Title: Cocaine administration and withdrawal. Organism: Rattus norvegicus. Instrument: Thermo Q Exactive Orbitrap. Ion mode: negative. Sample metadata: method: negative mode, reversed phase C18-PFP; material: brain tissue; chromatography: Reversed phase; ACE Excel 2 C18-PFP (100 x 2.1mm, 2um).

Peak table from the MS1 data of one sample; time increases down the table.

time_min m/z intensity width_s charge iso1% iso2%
4.66 403.2 8.1e3 2 - - -
4.66 221.1 6.6e3 3 - - -
4.66 470.3 6.3e3 4 - - -
4.66 482.4 5.9e3 5 - - -
4.66 299.3 2.2e4 2 1 14 -
4.66 645.0 1.1e4 3 1 37 -
4.66 667.4 1.1e4 2 - - -
4.66 668.5 9.4e3 2 - - -
4.66 689.4 9.2e3 2 1 63 -
4.66 375.2 7.5e3 3 - - -
4.66 901.6 7.2e3 2 - - -
4.67 416.9 2.6e4 2 1 26 -
4.67 439.2 1.6e4 2 - - -
4.67 780.6 1.3e4 3 - - -
4.67 689.2 1.0e4 2 1 56 -
4.67 795.4 7.7e3 2 1 45 -
4.67 373.2 7.5e3 2 1 41 -
4.67 896.6 7.4e3 4 - - -
4.67 522.4 7.1e3 1 - - -
4.67 475.3 6.0e3 8 - - -
4.68 241.2 1.4e4 6 - - -
4.68 522.9 6.9e3 3 - - -
4.69 414.4 1.0e4 2 - - -
4.69 272.8 9.4e3 9 - - -
4.69 593.2 7.5e3 2 - - -
4.69 472.3 6.0e3 9 - - -
4.69 315.2 7.7e3 4 - - -
4.70 250.4 6.7e3 2 - - -
4.71 253.2 1.4e4 2 - - -
4.71 167.0 1.2e4 20 1 18 -
4.71 450.3 6.0e3 3 - - -
4.72 440.4 1.1e4 6 - - -
4.72 339.2 3.5e4 2 1 23 -
4.72 271.2 2.0e4 2 1 20 -
4.72 356.5 9.7e3 4 - - -
4.73 395.3 1.1e4 2 1 30 -
4.73 206.9 8.1e3 4 - - -
4.73 487.8 7.5e3 3 - - -
4.73 163.1 5.8e3 2 - - -
4.74 301.2 1.2e4 2 1 20 -
4.76 438.3 6.4e3 2 - - -
4.76 334.6 8.3e3 3 - - -
4.77 380.2 6.5e3 2 - - -
4.78 356.2 2.3e4 2 - - -
4.78 303.2 2.2e4 2 1 25 -
4.78 425.2 1.4e4 2 - - -
4.78 213.2 1.0e4 3 - - -
4.79 281.2 1.2e4 2 1 20 -
4.79 250.8 8.5e3 11 - - -
4.80 359.3 3.2e4 2 1 25 -
4.80 227.2 1.5e4 2 1 22 -
4.80 502.3 1.0e4 3 - - -
4.80 351.2 7.5e3 3 - - -
4.81 348.1 1.3e4 2 - - -
4.81 350.1 1.2e4 3 - - -
4.81 880.4 6.9e3 3 - - -
4.82 505.8 2.7e4 1 - - -
4.82 315.2 2.1e4 2 1 24 -
4.82 209.1 1.2e4 2 1 17 -
4.83 317.2 1.3e4 2 - - -
4.83 402.2 9.4e3 7 - - -
4.83 405.3 1.1e4 3 - - -
4.83 386.2 6.8e3 2 - - -
4.84 345.5 2.8e4 2 1 21 -
4.84 344.5 2.3e4 2 - - -
4.84 343.5 1.8e4 2 - - -
4.84 342.5 9.5e3 2 - - -
4.84 341.4 8.3e3 2 - - -
4.84 859.1 7.1e3 3 - - -
4.85 452.3 9.2e3 3 - - -
4.85 356.6 8.3e3 9 - - -
4.85 334.5 7.4e3 4 - - -
4.85 340.3 6.4e3 2 - - -
4.86 197.1 7.2e3 2 - - -
4.86 213.2 3.3e4 3 - - -
4.86 335.1 2.7e4 3 - - -
4.86 156.1 2.6e4 2 - - -
4.86 693.5 2.2e4 2 1 34 -
4.86 337.3 1.9e4 2 - - -
4.86 453.3 1.4e4 2 1 47 -
4.86 861.3 1.4e4 4 1 40 -
4.86 687.3 9.5e3 3 1 51 25
4.86 419.2 8.6e3 5 - - -
4.86 441.3 7.3e3 3 - - -
4.87 239.2 7.3e3 2 - - -
4.87 762.2 7.1e3 4 - - -
4.87 512.3 5.9e3 4 - - -
4.88 287.2 3.1e4 2 1 21 -
4.88 227.2 1.3e4 2 - - -
4.88 477.3 1.1e4 2 1 29 -
4.88 431.3 1.1e4 2 - - -
4.89 348.3 9.5e3 3 - - -
4.89 395.3 8.0e3 2 - - -
4.89 383.3 7.8e3 3 - - -
4.89 394.3 7.1e3 3 - - -
4.89 446.2 7.0e3 3 - - -
4.89 357.3 6.5e3 4 - - -
4.89 386.4 6.3e3 3 - - -
4.89 180.1 6.3e3 2 - - -
4.89 358.4 6.1e3 3 - - -
